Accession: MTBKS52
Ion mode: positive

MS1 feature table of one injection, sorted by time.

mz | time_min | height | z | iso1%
171.161 | 2.50 | 5.1e0 | - | -
102.092 | 2.51 | 7.8e0 | - | -
124.963 | 2.52 | 3.0e0 | - | -
207.978 | 2.52 | 2.0e0 | - | -
169.003 | 2.55 | 3.0e0 | - | -
169.976 | 2.56 | 6.4e0 | - | -
117.956 | 2.56 | 6.0e0 | - | -
111.018 | 2.57 | 1.4e1 | - | -
137.062 | 2.58 | 2.0e1 | - | -
130.009 | 2.58 | 7.2e0 | - | -
459.230 | 2.58 | 2.0e0 | - | -
179.071 | 2.59 | 1.7e1 | - | -
139.996 | 2.59 | 4.1e0 | - | -
100.506 | 2.60 | 8.1e0 | - | -
143.030 | 2.60 | 2.0e0 | - | -
111.018 | 2.62 | 1.6e1 | - | -
182.983 | 2.62 | 8.1e0 | - | -
112.965 | 2.63 | 1.7e1 | - | -
158.002 | 2.63 | 1.3e1 | - | -
169.053 | 2.64 | 1.5e1 | - | -
317.192 | 2.64 | 8.1e0 | - | -
349.094 | 2.65 | 3.0e0 | - | -
157.136 | 2.66 | 6.1e0 | - | -
102.016 | 2.66 | 5.1e0 | - | -
139.047 | 2.67 | 6.1e0 | - | -
180.086 | 2.67 | 5.1e0 | - | -
184.961 | 2.69 | 3.0e0 | - | -
186.957 | 2.70 | 2.4e1 | - | -
102.094 | 2.70 | 7.1e0 | - | -
112.955 | 2.70 | 7.1e0 | - | -
308.098 | 2.71 | 3.5e1 | - | -
102.012 | 2.71 | 6.1e0 | - | -
112.072 | 2.71 | 3.0e0 | - | -
114.971 | 2.71 | 1.5e1 | - | -
110.022 | 2.71 | 8.1e0 | - | -
101.509 | 2.73 | 2.0e0 | - | -
106.998 | 2.73 | 2.0e0 | - | -
173.124 | 2.74 | 5.1e0 | - | -
116.967 | 2.75 | 3.0e0 | - | -
101.509 | 2.77 | 2.0e0 | - | -
112.015 | 2.77 | 7.1e0 | - | -
259.045 | 2.78 | 2.8e1 | - | -
516.230 | 2.78 | 1.4e1 | - | -
115.966 | 2.78 | 1.1e1 | - | -
243.131 | 2.78 | 7.5e0 | - | -
102.019 | 2.78 | 6.1e0 | - | -
158.001 | 2.79 | 1.3e1 | - | -
154.996 | 2.79 | 1.1e1 | - | -
143.960 | 2.80 | 1.1e1 | - | -
129.955 | 2.80 | 5.1e0 | - | -
120.086 | 2.80 | 4.1e0 | - | -
389.227 | 2.80 | 2.0e0 | - | -
117.936 | 2.81 | 1.1e1 | - | -
186.958 | 2.82 | 2.6e1 | - | -
111.023 | 2.82 | 2.0e1 | - | -
449.231 | 2.82 | 5.1e0 | - | -
158.009 | 2.82 | 1.3e1 | - | -
322.076 | 2.82 | 4.1e0 | - | -
114.973 | 2.83 | 1.2e1 | - | -
169.974 | 2.83 | 8.1e0 | - | -
156.964 | 2.83 | 5.9e0 | - | -
321.156 | 2.83 | 2.0e0 | - | -
184.982 | 2.84 | 1.0e1 | - | -
158.004 | 2.86 | 1.3e1 | - | -
132.101 | 2.86 | 1.2e1 | - | -
111.987 | 2.88 | 1.2e1 | - | -
129.051 | 2.88 | 3.0e0 | - | -
102.016 | 2.89 | 4.6e0 | - | -
185.980 | 2.92 | 5.1e0 | - | -
439.102 | 2.93 | 3.0e0 | - | -
112.013 | 2.94 | 8.9e0 | - | -
116.072 | 2.95 | 4.1e0 | - | -
229.159 | 2.96 | 1.5e1 | - | -
100.016 | 2.97 | 2.0e0 | - | -
111.021 | 2.99 | 2.6e1 | - | -
165.053 | 2.99 | 3.0e0 | - | -
313.115 | 2.99 | 2.0e0 | - | -
115.971 | 3.00 | 1.3e1 | - | -
130.010 | 3.01 | 1.0e1 | - | -
186.963 | 3.02 | 3.0e1 | - | -
110.020 | 3.03 | 8.1e0 | - | -
102.095 | 3.03 | 5.1e0 | - | -
128.953 | 3.04 | 3.5e1 | - | -
140.995 | 3.04 | 6.1e0 | - | -
502.116 | 3.05 | 1.7e1 | - | -
117.941 | 3.05 | 1.1e1 | - | -
158.005 | 3.10 | 1.8e1 | - | -
302.220 | 3.10 | 5.1e0 | - | -
757.165 | 3.11 | 9.1e0 | - | -
186.959 | 3.13 | 2.6e1 | - | -
182.975 | 3.13 | 9.1e0 | - | -
112.016 | 3.14 | 1.3e1 | - | -
100.510 | 3.14 | 6.1e0 | - | -
111.518 | 3.15 | 4.1e0 | - | -
111.021 | 3.18 | 2.3e1 | - | -
117.939 | 3.19 | 5.8e0 | - | -
146.064 | 3.20 | 3.2e1 | - | -
102.016 | 3.21 | 4.6e0 | - | -
156.973 | 3.22 | 5.9e0 | - | -
183.063 | 3.22 | 3.0e0 | - | -
114.975 | 3.23 | 9.5e0 | - | -
130.006 | 3.24 | 5.1e0 | - | -
139.964 | 3.24 | 4.1e0 | - | -
112.018 | 3.25 | 1.0e1 | - | -
110.016 | 3.25 | 9.0e0 | - | -
186.957 | 3.26 | 2.5e1 | - | -
126.958 | 3.26 | 6.1e0 | - | -
308.077 | 3.26 | 2.0e0 | - | -
115.967 | 3.27 | 1.1e1 | - | -
171.995 | 3.28 | 1.0e1 | - | -
139.027 | 3.28 | 3.0e0 | - | -
102.092 | 3.31 | 8.1e0 | - | -
112.957 | 3.31 | 8.0e0 | - | -
114.969 | 3.31 | 9.9e0 | - | -
236.942 | 3.32 | 8.1e0 | - | -
102.138 | 3.32 | 4.1e0 | - | -
265.159 | 3.33 | 2.6e1 | - | -
261.145 | 3.33 | 2.2e1 | - | -
139.022 | 3.33 | 4.1e0 | - | -
145.934 | 3.34 | 1.3e1 | - | -
115.972 | 3.34 | 9.1e0 | - | -
516.271 | 3.34 | 4.1e0 | - | -
158.005 | 3.36 | 1.5e1 | - | -
159.961 | 3.36 | 1.0e1 | - | -
236.949 | 3.36 | 6.1e0 | - | -
130.009 | 3.37 | 5.1e0 | - | -
110.516 | 3.37 | 3.0e0 | - | -
190.055 | 3.38 | 4.3e0 | - | -
568.117 | 3.40 | 8.1e0 | - | -
107.072 | 3.40 | 4.1e0 | - | -
102.012 | 3.41 | 7.1e0 | - | -
144.081 | 3.41 | 2.0e0 | - | -
139.961 | 3.42 | 5.1e0 | - | -
111.021 | 3.42 | 3.2e1 | - | -
187.969 | 3.43 | 4.1e0 | - | -
144.081 | 3.43 | 2.0e0 | - | -
187.969 | 3.45 | 4.1e0 | - | -
100.511 | 3.46 | 8.1e0 | - | -
146.981 | 3.46 | 3.0e0 | - | -
115.967 | 3.47 | 1.0e1 | - | -
111.520 | 3.47 | 3.0e0 | - | -
111.982 | 3.48 | 1.2e1 | - | -
149.958 | 3.48 | 6.6e0 | - | -
611.155 | 3.49 | 2.6e1 | - | -
583.141 | 3.49 | 5.0e0 | - | -
417.241 | 3.49 | 4.1e0 | - | -
159.966 | 3.50 | 9.1e0 | - | -
131.968 | 3.50 | 4.1e0 | - | -
111.018 | 3.51 | 2.4e1 | - | -
438.008 | 3.53 | 3.0e0 | - | -
341.136 | 3.53 | 5.1e0 | - | -
403.242 | 3.53 | 2.1e0 | - | -
743.209 | 3.54 | 1.4e1 | - | -
457.105 | 3.55 | 1.6e1 | - | -
154.987 | 3.56 | 1.0e1 | - | -
158.009 | 3.57 | 1.3e1 | - | -
102.092 | 3.57 | 8.1e0 | - | -
154.994 | 3.58 | 1.3e1 | - | -
145.932 | 3.58 | 1.0e1 | - | -
116.075 | 3.59 | 7.1e0 | - | -
564.152 | 3.59 | 1.4e1 | - | -
586.672 | 3.59 | 7.1e0 | - | -
340.047 | 3.59 | 5.1e0 | - | -
140.964 | 3.59 | 4.1e0 | - | -
694.081 | 3.60 | 2.7e1 | 1 | 67
114.973 | 3.61 | 1.4e1 | - | -
129.954 | 3.61 | 4.1e0 | - | -
112.019 | 3.65 | 1.2e1 | - | -
130.009 | 3.65 | 9.1e0 | - | -
143.956 | 3.65 | 8.1e0 | - | -
124.957 | 3.65 | 2.0e0 | - | -
449.107 | 3.67 | 2.9e1 | - | -
110.022 | 3.67 | 8.9e0 | - | -
115.968 | 3.68 | 9.1e0 | - | -
147.047 | 3.69 | 1.4e1 | - | -
124.957 | 3.70 | 2.0e0 | - | -
435.153 | 3.70 | 2.0e0 | - | -
317.233 | 3.70 | 7.1e0 | - | -
401.166 | 3.71 | 2.9e1 | - | -
223.990 | 3.72 | 3.0e0 | - | -
111.020 | 3.73 | 2.5e1 | - | -
171.996 | 3.73 | 1.0e1 | - | -
130.003 | 3.73 | 9.1e0 | - | -
186.960 | 3.74 | 3.5e1 | - | -
158.000 | 3.74 | 1.4e1 | - | -
727.181 | 3.74 | 1.0e1 | - | -
264.149 | 3.75 | 2.0e0 | - | -
186.962 | 3.77 | 2.0e1 | - | -
597.157 | 3.78 | 3.3e1 | - | -
100.509 | 3.78 | 8.0e0 | - | -
596.153 | 3.79 | 2.2e1 | - | -
585.793 | 3.79 | 1.5e1 | - | -
1213.232 | 3.79 | 1.0e1 | - | -
615.120 | 3.79 | 5.1e0 | - | -
583.571 | 3.80 | 1.9e1 | - | -
634.551 | 3.80 | 1.7e1 | - | -
683.062 | 3.80 | 1.4e1 | 1 | 35
1217.223 | 3.81 | 2.0e1 | - | -
110.021 | 3.82 | 9.9e0 | - | -
159.963 | 3.83 | 8.5e0 | - | -
